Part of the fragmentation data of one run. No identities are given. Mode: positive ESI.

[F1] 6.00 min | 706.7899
380.329:51
398.332:365
399.355:82
558.379:28
560.356:1000
561.308:377
562.352:87
704.382:141

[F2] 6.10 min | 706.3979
380.346:73
398.293:284
399.325:53
560.318:1000
561.305:301
562.347:42
688.380:29
704.308:39
706.407:29

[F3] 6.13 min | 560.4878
279.165:87
294.178:92
326.149:65
327.130:59
366.322:73
368.426:80
380.358:365
386.890:64
398.330:1000
399.328:312
424.100:94
440.133:121
468.120:67
486.180:59
498.114:63
513.071:179
515.163:142
523.144:103
541.111:63
542.241:69
543.018:77
544.277:189

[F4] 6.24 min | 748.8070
380.319:81
381.318:30
398.323:458
399.363:98
426.316:226
427.293:98
440.350:33
542.331:39
543.331:31
560.336:632
561.334:291
562.356:47
588.291:1000
589.308:373
590.370:56
602.317:315
603.362:109
618.334:44
688.366:714
689.387:237
690.357:51
746.281:31

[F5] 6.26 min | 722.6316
271.170:24
382.027:26
412.345:95
413.325:57
467.225:26
558.282:25
574.306:184
575.343:208
576.458:25
577.240:23
583.242:33
654.585:29
658.004:25
677.276:25
689.421:27
689.907:25
698.585:31
703.192:37
704.385:602
705.387:272
706.371:165
720.424:1000

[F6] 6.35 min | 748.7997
380.309:128
398.328:325
426.270:240
427.389:179
560.320:1000
561.402:270
562.388:184
588.296:842
589.300:296
591.151:147
602.315:293
603.316:274
633.348:173
641.522:120
686.011:154
688.404:857
689.458:182
698.931:120
701.072:172
730.244:136
730.835:137
732.325:258

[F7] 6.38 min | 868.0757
398.303:260
399.310:66
412.387:75
414.352:116
560.306:96
574.338:57
706.368:497
707.352:192
720.415:411
721.424:274
722.403:1000
723.352:251
786.022:79
808.303:71
822.357:95
836.401:184
837.393:102
848.555:117
850.427:309
851.532:122
865.473:57
866.460:789

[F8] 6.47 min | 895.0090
380.330:45
398.351:22
586.351:28
602.399:20
672.471:43
748.428:1000
749.408:533
750.398:107
834.481:69
835.449:33

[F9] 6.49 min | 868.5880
398.345:268
413.344:176
620.194:269
631.084:266
647.456:165
706.343:553
706.483:162
707.254:443
707.577:186
720.338:144
721.422:182
722.387:948
723.378:485
724.377:190
823.369:180
830.006:248
831.127:252
832.130:193
833.176:173
848.221:300
850.344:361
866.465:1000

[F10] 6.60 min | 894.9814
567.119:96
568.195:95
569.086:74
603.208:140
604.222:162
605.108:67
706.494:148
707.528:62
732.053:76
748.406:1000
749.368:468
750.384:178
804.141:66
813.522:302
832.211:74
846.289:72
847.244:72
848.131:101
855.165:97
857.177:98
857.417:69
874.582:89

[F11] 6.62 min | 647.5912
472.271:34
490.224:43
500.326:73
501.320:46
557.326:301
558.281:65
575.276:93
576.291:36
583.378:51
585.268:219
586.262:73
601.285:137
602.285:89
603.277:1000
604.269:376
605.244:114
611.313:80
612.224:46
619.298:203
629.261:851
630.224:343
631.273:104

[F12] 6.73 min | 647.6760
500.276:79
506.292:38
534.255:43
557.278:223
558.320:79
559.297:26
575.389:75
576.239:53
583.310:43
585.254:165
586.362:31
601.290:157
602.357:68
603.286:1000
604.268:293
605.284:63
611.305:63
619.290:146
620.323:72
629.255:674
630.281:247
631.308:36

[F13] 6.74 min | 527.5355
211.094:106
271.022:94
273.096:139
353.137:148
355.083:263
362.935:131
364.063:88
365.068:200
367.132:214
387.741:90
395.916:94
439.132:146
440.240:119
457.249:486
458.341:133
459.262:99
485.201:119
492.109:84
503.063:87
509.230:1000
510.257:181
511.322:156

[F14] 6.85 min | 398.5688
119.063:208
122.146:130
126.133:240
131.030:98
141.868:153
145.150:170
150.061:104
157.127:352
159.104:308
169.119:206
171.093:275
173.051:100
183.003:103
219.207:135
253.253:549
327.276:1000
328.303:124
382.236:186
382.432:137
383.227:404
384.308:184
396.337:109

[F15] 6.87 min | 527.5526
273.052:117
325.141:141
339.683:120
353.062:258
355.101:521
356.099:225
367.189:191
381.106:120
413.172:109
439.139:245
440.193:156
457.171:634
458.181:251
465.091:147
467.227:182
468.186:110
485.336:109
508.099:104
509.253:1000
509.450:124
510.225:344
511.254:147

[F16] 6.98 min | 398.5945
129.077:297
144.062:387
145.056:413
157.120:1000
157.983:293
158.995:719
159.109:308
161.061:306
197.075:477
225.022:630
253.115:974
309.247:304
312.178:367
327.230:902
327.383:464
330.054:526
363.118:501
370.273:444
379.330:419
380.332:486
382.222:602
383.185:322

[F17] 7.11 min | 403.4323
223.194:102
239.070:87
241.161:240
253.138:103
259.111:87
277.156:85
293.160:95
295.144:152
331.196:128
337.245:109
339.274:100
345.187:86
349.091:100
349.284:136
355.218:224
366.319:99
367.249:928
373.136:185
384.345:130
384.900:130
385.219:1000
386.183:146

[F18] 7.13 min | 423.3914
203.045:1000
213.019:93
227.195:67
272.917:138
283.245:80
285.053:95
325.070:77
336.116:87
352.246:234
362.334:79
368.242:71
377.213:101
387.197:161
395.204:197
395.466:83
404.195:102
404.357:71
405.203:542
406.152:331
406.293:68
407.148:98
420.303:79

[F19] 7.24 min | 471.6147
199.117:140
227.117:380
228.097:89
245.163:1000
246.112:243
295.239:215
339.175:82
340.158:601
341.198:88
346.209:57
358.172:75
413.086:104
425.150:162
425.307:62
431.007:61
435.358:63
436.258:80
449.147:64
452.090:76
453.227:392
454.311:158
455.214:128

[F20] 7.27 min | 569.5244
320.199:421
353.159:228
356.085:802
365.076:1000
373.074:342
374.897:271
383.178:264
390.314:270
391.288:501
415.064:215
437.283:338
456.192:558
501.010:217
507.144:506
509.263:312
510.216:261
511.266:201
524.523:266
527.210:213
550.163:439
551.142:327
552.086:216

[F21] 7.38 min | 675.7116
528.305:92
529.258:47
534.257:53
585.382:225
586.352:56
587.363:47
603.378:48
604.322:69
613.292:144
614.297:57
629.353:183
630.325:46
631.286:1000
632.292:286
633.266:62
639.298:67
647.312:193
648.318:77
656.298:55
657.333:821
658.336:330
659.267:133

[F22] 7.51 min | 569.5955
353.179:136
509.253:1000
510.241:240
511.267:47

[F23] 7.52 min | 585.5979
240.241:145
249.238:124
301.088:208
319.210:184
358.079:100
370.053:83
389.178:115
405.367:167
477.303:133
517.147:136
524.303:94
525.111:1000
525.280:459
527.132:207
530.237:179
531.772:117
547.959:144
550.085:113
551.209:113
566.366:258
568.172:221
569.223:228

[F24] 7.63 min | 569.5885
353.184:103
354.135:31
509.256:1000
510.272:291
511.293:70

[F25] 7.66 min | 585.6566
203.016:153
277.117:139
346.179:569
346.711:353
355.130:170
358.040:126
361.157:769
389.288:179
401.201:257
406.178:128
407.169:140
426.214:133
449.680:682
470.150:1000
471.139:165
471.379:127
472.117:322
474.254:720
515.037:149
525.225:872
526.322:276
567.141:168

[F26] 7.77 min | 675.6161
415.297:33
490.337:28
528.323:59
534.326:35
585.316:295
586.272:67
603.378:91
604.266:29
613.280:142
614.298:40
629.375:122
630.379:75
631.312:1000
632.320:367
633.202:59
639.349:69
640.310:33
647.347:139
648.321:47
657.301:707
658.347:269
659.297:60

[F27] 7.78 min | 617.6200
181.047:61
209.071:212
213.146:41
293.840:55
294.200:34
296.152:105
322.151:848
323.132:230
392.913:43
393.244:374
394.263:74
401.140:81
405.132:42
409.230:137
410.273:64
421.228:1000
422.180:160
473.118:35
504.219:34
573.297:37
582.110:56
600.288:63

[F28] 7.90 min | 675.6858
415.348:35
528.298:46
534.253:53
585.316:203
586.317:91
603.378:63
604.323:39
613.280:108
614.272:39
629.336:142
630.303:55
631.297:1000
632.302:317
633.320:44
639.105:44
640.279:40
647.288:165
648.331:73
656.292:41
657.326:705
658.320:249
659.327:100

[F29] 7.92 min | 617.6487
181.170:133
209.101:179
294.132:96
321.779:122
322.113:801
322.921:43
323.187:199
324.230:71
392.391:61
392.806:63
393.215:353
394.263:58
409.221:132
421.234:1000
422.204:169
534.244:54
570.127:80
575.085:42
598.239:56
599.189:160
600.285:155
601.076:52

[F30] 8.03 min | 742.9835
320.237:463
522.060:375
523.395:463
524.768:466
525.016:252
525.353:240
525.694:319
526.448:352
526.744:214
527.603:299
529.579:239
532.822:252
536.556:206
546.308:219
581.673:489
582.045:638
582.342:1000
583.054:233
583.384:359
583.694:299
584.336:271
725.367:200

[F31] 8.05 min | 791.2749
404.243:67
404.713:41
407.174:1000
408.157:34
467.162:24
596.198:157
596.666:217
597.168:75
597.650:35

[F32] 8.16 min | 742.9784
503.299:226
504.274:238
523.200:216
528.431:248
548.721:364
581.693:223
582.155:505
582.397:267
583.334:324
643.172:231
678.223:299
679.278:1000
680.238:438
695.208:315
696.225:311
697.150:257
705.142:239
705.410:277
706.285:340
723.333:260
724.279:290
725.463:240

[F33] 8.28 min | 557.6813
321.148:487
339.014:542
339.690:216
340.103:848
340.746:233
341.224:574
341.704:507
342.225:422
343.386:270
343.832:194
344.043:208
345.289:180
357.348:207
360.799:252
370.101:1000
370.454:943
370.757:816
371.007:587
371.839:425
495.212:274
496.299:461
534.828:242

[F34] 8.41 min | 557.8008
202.936:221
232.051:1000
319.971:241
339.962:253
340.180:215
344.123:256
360.189:320
370.070:237
370.393:210
375.237:231
394.382:574
456.284:211
459.135:342
495.247:363
512.197:386
521.370:493
531.085:343
538.341:504
539.061:443
539.340:208
540.260:630
542.151:358

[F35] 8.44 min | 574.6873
340.165:275
358.226:269
360.907:254
377.093:1000
378.182:234
390.242:556
413.166:234
457.178:250
511.154:322
515.210:266
529.070:265
530.228:350
535.136:256
539.245:542
540.235:330
541.017:315
555.075:696
555.331:330
556.271:812
557.200:376
558.112:539
558.350:556

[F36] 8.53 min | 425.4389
217.168:92
257.174:90
265.155:99
267.200:112
281.089:94
283.157:223
293.140:90
311.151:343
313.224:144
325.223:368
337.193:180
338.170:126
339.156:107
341.213:95
371.215:101
379.233:230
389.294:181
397.322:290
406.229:108
407.251:1000
408.261:285
409.277:172

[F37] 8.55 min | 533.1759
191.084:318
281.114:570
282.084:377
287.116:386
347.132:1000
353.337:295
358.160:316
372.328:438
397.290:952
411.272:308
447.280:299
487.078:324
496.088:350
498.264:507
500.324:510
513.334:323
514.314:624
515.163:692
515.762:308
516.127:503
516.357:418
517.311:781

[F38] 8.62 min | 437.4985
215.141:42
218.991:26
243.164:60
259.132:35
269.022:25
287.115:27
303.088:1000
304.049:189
315.026:27
323.084:25
333.187:43
349.022:37
364.163:29
377.002:45
383.189:29
392.137:28
393.240:64
403.305:46
407.146:46
409.273:44
418.186:51
421.283:119

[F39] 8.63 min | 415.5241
115.006:27
119.113:1000
120.158:77
127.071:63
133.062:146
151.026:62
247.005:72
251.076:51
259.015:31
277.071:144
279.057:49
295.045:315
296.038:46
397.108:156
398.136:41

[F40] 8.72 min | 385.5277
159.106:56
201.133:55
211.091:73
223.098:53
225.136:54
237.122:67
239.188:68
241.132:133
255.139:128
257.112:71
259.106:71
261.167:61
273.144:70
277.168:66
291.171:56
309.164:91
337.241:66
339.279:51
349.216:172
355.218:53
367.235:1000
368.227:247

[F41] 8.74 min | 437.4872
161.114:110
162.102:60
167.054:72
243.034:150
303.067:1000
304.007:248
320.176:69
337.175:74
345.162:174
361.116:73
368.099:68
372.871:79
379.154:96
390.053:60
392.220:126
401.206:107
417.510:71
418.116:64
418.362:82
420.239:203
423.207:93
429.240:58

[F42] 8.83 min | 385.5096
187.072:62
225.113:46
235.102:60
239.159:46
241.135:119
243.176:74
253.060:75
255.162:70
257.208:64
259.124:55
271.133:94
273.113:58
277.148:55
327.214:51
337.270:57
339.234:52
349.214:189
350.185:75
355.224:89
366.264:103
367.220:1000
368.234:205

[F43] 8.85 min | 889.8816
441.359:341
444.165:626
445.075:299
485.220:586
540.202:325
541.151:324
674.196:332
756.374:298
770.086:372
841.819:490
842.280:372
843.187:470
843.446:287
851.311:450
852.494:410
853.237:398
862.860:381
869.426:736
870.157:518
870.393:535
871.267:1000
872.389:294

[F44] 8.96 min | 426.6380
159.101:33
173.114:333
174.107:209
175.084:21
243.170:68
244.198:68
245.175:1000
246.161:59
297.196:58
311.150:21
327.213:22
407.262:76
409.251:28

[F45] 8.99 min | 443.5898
149.107:62
213.149:60
260.174:163
261.215:180
283.102:63
285.144:105
301.128:73
311.126:203
315.141:94
319.224:67
327.153:66
337.249:158
349.171:65
355.210:59
389.282:157
407.273:695
408.257:225
409.260:116
424.303:165
425.233:1000
426.287:216
427.247:465

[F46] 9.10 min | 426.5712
159.128:31
173.097:222
174.093:117
215.040:25
227.088:25
231.134:23
243.190:46
244.199:52
245.191:1000
246.196:72
269.135:24
283.134:59
285.122:24
297.120:31
301.099:23
309.197:23
389.175:28
391.211:48
397.254:58
407.227:153
408.307:70
409.273:259

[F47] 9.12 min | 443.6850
219.180:71
247.147:203
269.173:56
271.182:85
281.165:76
283.139:105
285.155:56
291.226:58
293.155:114
311.183:220
315.105:60
319.202:66
327.197:104
389.298:80
399.234:99
407.270:239
408.252:97
409.219:101
424.316:115
425.254:1000
426.236:291
427.243:239

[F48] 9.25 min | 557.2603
281.158:25
511.025:25
513.034:75
525.034:354
526.029:402
527.021:113
539.011:1000
539.999:310
541.023:84
555.254:41

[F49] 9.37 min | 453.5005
159.078:45
161.104:36
175.114:1000
176.099:126
245.122:28
275.066:40
279.196:100
283.085:26
330.367:31
369.960:28
374.163:35
381.053:40
395.261:37
410.039:51
415.024:52
416.283:38
419.332:27
434.273:139
435.377:80
437.171:136
439.286:33
446.014:27

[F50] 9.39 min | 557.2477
424.308:51
425.160:44
459.086:44
468.187:42
490.221:52
498.654:42
512.117:55
521.188:62
524.969:379
526.015:417
526.800:56
527.015:100
527.986:58
531.022:55
534.272:53
538.275:97
538.986:1000
539.288:56
540.024:437
540.281:52
541.008:76
555.282:93

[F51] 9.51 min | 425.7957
191.055:144
211.127:184
213.149:110
265.168:106
267.163:127
283.095:311
285.121:123
293.147:267
301.155:270
307.132:125
311.231:106
313.189:172
319.135:216
366.058:102
369.232:1000
389.250:824
390.249:216
391.270:119
406.200:121
407.253:352
408.260:224
409.275:316

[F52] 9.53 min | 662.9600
355.790:247
400.020:547
401.176:979
401.480:490
401.849:735
402.290:791
402.959:401
403.345:315
403.751:484
404.315:277
440.904:629
441.206:1000
551.266:254
588.722:431
590.564:306
601.319:281
615.214:309
617.130:437
642.442:404
643.275:863
644.324:500
645.126:544

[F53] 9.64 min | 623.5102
277.207:64
295.257:73
351.128:63
369.130:485
370.075:127
406.303:46
423.174:1000
424.195:149
441.084:52
477.211:418
478.115:87
478.366:46
495.215:406
496.260:173
512.334:48
551.142:565
552.270:133
569.160:678
570.139:86
570.304:59
605.115:46
606.353:128

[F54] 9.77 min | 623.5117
192.851:247
349.138:1000
369.106:511
371.157:251
410.127:245
419.090:333
423.121:741
456.395:488
457.429:544
477.160:523
495.171:494
498.170:298
551.134:851
569.188:748
577.182:334
577.953:253
586.237:257
587.915:252
603.628:380
604.255:309
605.252:514
607.374:311

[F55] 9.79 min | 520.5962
184.021:338
365.365:27
423.162:21
432.402:22
439.334:20
460.116:21
472.103:35
475.204:21
492.133:37
502.302:1000
503.264:254
504.376:42

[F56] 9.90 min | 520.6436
184.108:205
256.235:79
266.145:189
336.091:98
356.297:273
365.059:89
395.208:123
408.272:89
419.206:95
453.266:78
461.294:99
473.156:92
475.134:109
483.117:160
483.291:93
486.277:144
497.434:114
499.191:85
501.307:136
502.259:1000
503.265:585
504.281:168

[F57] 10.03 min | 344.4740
102.099:477
120.114:834
146.177:27
163.021:25
166.991:29
172.897:36
186.226:97
240.038:123
240.245:193
241.209:78
244.916:93
265.209:25
282.317:55
297.282:25
298.214:35
300.296:1000
301.311:293
302.239:24
307.085:28
315.897:55
329.052:70
340.711:46

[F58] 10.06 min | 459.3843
193.039:169
255.076:231
259.086:205
261.089:766
275.066:325
277.111:172
304.153:169
305.080:850
312.137:254
319.303:157
328.213:169
329.207:252
349.084:1000
375.128:216
395.089:186
400.079:177
412.285:181
422.363:299
423.146:175
440.199:982
441.275:759
442.186:500

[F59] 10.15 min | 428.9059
147.108:41
149.052:59
161.084:165
175.062:76
176.043:346
189.049:37
216.064:62
247.161:1000
248.182:148
295.241:37
312.361:37
321.121:42
325.126:50
326.159:42
339.180:205
340.161:106
358.160:38
383.321:50
409.229:253
410.310:105
411.300:84
412.338:156

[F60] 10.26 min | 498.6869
236.105:100
480.352:1000
481.323:324
482.349:48

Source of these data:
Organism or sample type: Fungi
Mass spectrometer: amaZon X
Preparation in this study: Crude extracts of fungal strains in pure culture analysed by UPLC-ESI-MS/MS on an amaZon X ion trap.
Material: crude extract of pure fungal culture
Setting: root endosphere isolate
Method: UPLC-ESI-MS/MS, amaZon X
Data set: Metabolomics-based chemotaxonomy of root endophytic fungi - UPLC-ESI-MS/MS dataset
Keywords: Endophytes, Fungi
Accession: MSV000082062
